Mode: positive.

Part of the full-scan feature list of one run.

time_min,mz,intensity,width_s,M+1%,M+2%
11.23,177.947,5.8e3,3,-,-
11.28,254.997,5.1e3,19,-,-
11.28,112.954,3.1e3,8,-,-
11.29,259.895,3.4e3,3,-,-
11.30,216.083,2.7e3,7,-,-
11.31,217.997,3.1e3,2,-,-
11.32,216.086,3.0e3,6,-,-
11.33,232.927,4.9e3,15,-,-
11.33,274.958,3.3e3,19,-,-
11.37,231.907,2.8e3,2,-,-
11.37,279.907,4.9e3,29,-,-
11.39,217.997,2.9e3,5,-,-
11.40,232.930,5.1e3,2,-,-
11.40,290.941,6.7e3,2,-,-
11.42,274.958,3.4e3,4,-,-
11.44,114.967,3.2e3,3,-,-
11.44,216.083,2.6e3,5,-,-
11.46,155.978,3.7e3,1,-,-
11.46,231.907,2.7e3,3,-,-
11.46,274.965,3.4e3,2,-,-
11.47,220.169,3.3e3,5,-,-
11.47,247.888,2.7e3,3,-,-
11.48,155.975,3.5e3,6,-,-
11.50,88.954,2.2e4,2,-,-
11.50,77.038,1.3e4,1,-,-
11.50,350.837,1.0e4,1,-,-
11.50,188.919,9.8e3,2,-,-
11.50,345.884,9.2e3,3,-,-
11.50,100.112,8.7e3,2,-,-
11.50,280.099,7.1e3,2,-,-
11.50,252.040,6.6e3,2,-,-
11.50,368.847,5.8e3,3,-,-
11.50,458.863,5.3e3,2,-,-
11.50,428.004,3.9e3,2,-,-
11.50,256.949,3.2e3,2,-,-
11.50,187.927,3.0e3,2,-,-
11.54,220.166,3.1e3,4,-,-
11.55,111.968,2.8e3,10,-,-
11.55,220.169,3.0e3,3,-,-
11.60,134.119,5.3e3,3,-,-
